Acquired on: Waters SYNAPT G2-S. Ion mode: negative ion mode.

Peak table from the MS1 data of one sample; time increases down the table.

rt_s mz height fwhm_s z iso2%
841 496.771 6.6e2 6 - -
841 494.772 5.8e2 5 - -
841 292.889 5.6e2 11 - -
841 394.813 4.4e2 7 - -
842 289.937 7.0e2 5 - -
842 524.807 6.8e2 6 - -
842 656.802 6.2e2 11 - -
842 318.891 5.9e2 3 - -
842 662.720 5.6e2 7 - -
842 608.763 5.2e2 9 - -
842 592.797 4.7e2 17 - -
842 132.927 4.4e2 19 - -
842 562.760 4.4e2 12 - -
842 150.938 4.2e2 22 - -
842 528.788 4.2e2 7 - -
842 456.819 4.1e2 14 - -
842 616.743 3.9e2 6 - -
843 86.977 6.5e2 18 - -
843 246.886 6.5e2 13 - -
843 530.819 6.2e2 7 - -
843 226.966 5.8e2 14 - -
843 280.873 5.0e2 9 - -
844 638.831 6.3e2 6 - -
844 628.751 5.6e2 6 - -
844 208.961 5.5e2 13 - -
844 424.820 5.3e2 7 - -
844 546.791 5.2e2 11 - -
844 218.982 4.6e2 6 - -
844 232.915 3.2e2 20 - -
846 550.803 5.8e2 6 - -
846 560.795 4.6e2 25 - -
846 510.814 3.8e2 12 - -
847 362.873 3.7e2 12 - -
847 444.880 3.1e2 10 - -
848 292.925 7.1e2 12 - -
848 664.797 6.8e2 7 - -
848 482.819 4.7e2 41 - -
848 314.907 3.8e2 21 - -
848 206.898 3.6e2 15 - -
848 284.931 3.4e2 8 - -
848 468.850 3.3e2 11 - -
848 472.827 3.1e2 12 - -
849 360.912 7.0e2 20 - -
849 382.895 7.0e2 9 - -
849 136.863 6.3e2 25 - -
849 586.855 5.9e2 11 - -
849 300.903 4.0e2 25 - -
849 514.789 3.8e2 23 - -
849 654.840 3.1e2 6 - -
849 592.837 3.0e2 7 - -
849 592.764 1.9e2 8 - -
849 580.778 1.6e2 7 - -
850 342.871 3.5e2 12 - -
850 650.864 3.3e2 14 - -
850 628.778 3.3e2 6 - -
850 184.951 2.7e2 8 - -
850 254.914 2.7e2 6 - -
850 529.827 2.7e2 7 - -
850 284.268 2.3e2 8 - -
851 235.909 3.8e2 17 - -
851 232.764 3.6e2 6 - -
851 317.952 2.3e2 10 - -
852 172.958 4.1e2 15 - -
852 152.914 3.3e2 8 - -
852 352.827 3.0e2 7 - -
852 680.770 2.7e2 8 - -
852 238.870 2.5e2 9 - -
853 512.851 5.1e2 39 - -
853 254.918 5.0e2 9 - -
853 408.853 3.7e2 10 - -
853 316.873 3.6e2 9 - -
853 210.950 3.2e2 10 - -
853 397.857 3.1e2 9 - -
853 420.811 3.0e2 10 - -
853 668.734 2.9e2 16 - -
853 709.726 2.6e2 10 - -
854 696.736 4.1e2 13 - -
854 602.756 2.6e2 7 - -
854 644.751 2.2e2 9 - -
854 291.881 2.0e2 8 - -
855 868.656 2.8e2 7 - -
855 524.813 2.7e2 25 - -
855 520.772 2.1e2 11 - -
856 321.857 4.4e2 21 - -
856 242.910 3.5e2 11 - -
856 352.917 2.9e2 14 - -
856 303.847 1.7e2 9 - -
858 468.854 4.3e2 27 - -
858 393.854 3.8e2 8 - -
858 167.918 3.1e2 22 - -
858 211.908 2.6e2 11 - -
859 414.833 3.9e2 27 - -
859 750.692 3.1e2 7 - -
859 478.804 2.3e2 7 - -
860 312.840 2.9e2 15 - -
860 254.926 2.4e2 7 - -
860 540.816 2.3e2 8 - -
860 145.942 2.1e2 13 - -
861 670.712 3.3e2 17 - -
861 246.885 3.0e2 31 - -
861 407.851 3.0e2 16 - -
862 341.838 4.2e2 10 - -
862 592.735 3.4e2 20 - -
862 159.894 3.3e2 25 - -
862 136.910 3.1e2 16 - -
862 714.706 3.0e2 9 - -
862 393.849 2.1e2 7 - -
863 448.842 2.9e2 12 - -
863 656.881 2.7e2 19 - -
863 474.814 2.2e2 20 - -
863 443.826 1.6e2 10 - -
864 326.802 3.4e2 20 - -
864 546.790 2.9e2 11 - -
864 606.764 2.8e2 34 - -
864 328.884 2.8e2 11 - -
864 613.780 2.7e2 11 - -
864 732.676 2.6e2 6 - -
864 464.856 2.4e2 6 - -
864 378.812 2.4e2 5 - -
864 456.822 2.2e2 14 - -
864 770.676 2.2e2 11 - -
864 464.773 1.9e2 13 - -
865 360.877 4.4e2 12 - -
865 310.856 4.1e2 24 - -
865 245.888 3.9e2 29 - -
865 738.661 2.6e2 8 - -
865 185.878 2.5e2 11 - -
865 316.872 2.5e2 4 - -
865 499.790 2.1e2 9 - -
865 482.784 1.9e2 10 - -
866 616.759 3.8e2 13 - -
866 286.843 3.0e2 46 - -
866 180.925 2.9e2 17 - -
866 599.748 2.7e2 10 - -
866 488.834 2.6e2 22 - -
866 718.748 2.6e2 9 - -
866 318.871 1.9e2 11 - -
867 420.809 2.8e2 8 - -
867 248.903 2.6e2 13 - -
867 834.646 2.4e2 8 - -
867 662.717 2.0e2 10 - -
869 628.748 5.9e2 24 - -
869 248.860 3.3e2 8 - -
869 499.826 3.0e2 9 - -
869 266.835 3.0e2 8 - -
869 249.963 2.5e2 32 - -
870 560.759 5.6e2 17 - -
870 490.804 4.5e2 13 - -
870 242.909 4.1e2 14 - -
870 670.818 3.2e2 9 - -
870 798.657 3.1e2 10 - -
870 395.891 3.0e2 21 - -
870 806.635 2.6e2 10 - -
870 322.849 2.2e2 9 - -
870 764.650 1.9e2 15 - -
871 514.890 6.2e2 20 - -
871 222.900 5.0e2 9 - -
871 698.673 3.9e2 21 - -
871 634.757 2.5e2 10 - -
871 594.774 2.2e2 13 - -
871 916.571 2.1e2 5 - -
872 650.763 4.0e2 29 - -
872 431.837 3.9e2 21 - -
872 326.859 3.1e2 6 - -
872 562.700 3.1e2 12 - -
872 766.657 2.9e2 11 - -
872 191.931 2.9e2 14 - -
872 270.886 2.8e2 9 - -
872 299.807 2.4e2 7 - -
872 710.704 2.2e2 8 - -
872 324.906 2.2e2 13 - -
873 550.808 4.4e2 28 - -
873 712.706 3.7e2 37 - -
873 188.933 2.5e2 6 - -
873 511.751 2.5e2 8 - -
873 338.857 1.9e2 12 - -
874 670.812 4.0e2 29 - -
874 780.696 3.7e2 11 - -
874 784.664 3.7e2 8 - -
874 676.790 3.7e2 16 - -
874 467.855 3.6e2 27 - -
874 366.792 2.9e2 25 - -
874 618.795 2.8e2 9 - -
874 568.778 2.8e2 7 - -
874 580.836 2.6e2 8 - -
874 676.686 2.2e2 14 - -
874 268.850 2.1e2 4 - -
875 390.833 2.8e2 13 - -
875 602.724 2.5e2 6 - -
875 407.825 2.5e2 7 - -
875 599.755 1.9e2 7 - -
875 478.774 1.7e2 4 - -
876 440.758 3.2e2 13 - -
877 566.814 5.7e2 9 - -
877 702.749 4.3e2 26 - -
877 524.848 3.9e2 5 - -
877 582.779 3.9e2 18 - -
877 235.909 3.1e2 14 - -
877 758.680 2.1e2 14 - -
878 550.804 5.1e2 9 - -
878 500.788 4.2e2 26 - -
878 552.747 3.7e2 21 - -
878 256.236 3.2e2 34 - -
878 150.938 2.4e2 10 - -
880 260.916 3.1e2 7 - -
880 658.716 2.2e2 13 - -
880 492.774 2.2e2 11 - -
881 196.903 6.2e2 32 - -
881 458.799 3.5e2 24 - -
881 588.723 2.7e2 8 - -
881 600.746 2.7e2 4 - -
881 308.098 2.7e2 7 - -
881 292.834 2.7e2 18 - -
881 396.888 2.6e2 8 - -
881 680.692 2.3e2 11 - -
881 744.679 2.2e2 12 - -
881 654.678 2.1e2 8 - -
882 307.854 3.7e2 40 - -
882 322.823 3.5e2 14 - -
882 211.908 3.2e2 12 - -
882 738.690 2.6e2 9 - -
882 524.809 2.6e2 8 - -
882 636.762 2.6e2 9 - -
882 237.870 2.2e2 5 - -
882 577.737 2.0e2 11 - -
883 592.730 4.7e2 29 - -
883 420.847 3.4e2 17 - -
883 408.788 3.0e2 23 - -
883 578.732 2.9e2 7 - -
883 208.961 2.7e2 19 - -
883 464.774 2.5e2 12 - -
884 264.851 2.9e2 4 - -
884 232.917 2.3e2 12 - -
884 326.860 2.1e2 10 - -
884 542.804 1.6e2 11 - -
885 448.843 3.6e2 15 - -
885 620.731 3.2e2 19 - -
885 780.681 3.2e2 20 - -
885 271.876 2.9e2 6 - -
885 728.692 2.8e2 19 - -
885 292.891 2.7e2 5 - -
885 113.989 2.6e2 8 - -
885 102.972 2.6e2 15 - -
885 359.874 2.4e2 11 - -
885 729.677 2.0e2 9 - -
886 460.802 3.3e2 28 - -
886 608.804 3.2e2 9 - -
886 151.923 2.7e2 20 - -
886 906.617 2.4e2 13 - -
886 512.787 2.2e2 12 - -
886 666.839 2.1e2 13 - -
887 156.895 4.2e2 33 - -
887 650.761 2.4e2 5 - -
887 613.787 2.3e2 11 - -
887 462.837 2.3e2 13 - -
887 774.637 1.6e2 11 - -
888 274.884 5.5e2 18 - -
888 456.828 2.6e2 12 - -
888 326.803 2.6e2 5 - -
888 466.779 2.2e2 8 - -
889 530.757 4.2e2 5 - -
889 728.703 3.3e2 10 - -
889 458.797 3.1e2 6 - -
889 599.747 2.6e2 14 - -
891 396.871 3.7e2 20 - -
891 167.918 3.3e2 13 - -
891 245.891 3.0e2 6 - -
891 462.804 2.7e2 7 - -
891 396.788 2.7e2 12 - -
891 428.901 1.9e2 7 - -
892 414.833 3.6e2 6 - -
892 191.931 3.4e2 8 - -
892 668.735 2.5e2 8 - -
892 185.877 2.3e2 7 - -
892 260.916 2.2e2 6 - -
893 884.627 2.0e2 9 - -
893 114.990 2.0e2 7 - -
893 325.864 2.0e2 5 - -
894 592.831 3.1e2 7 - -
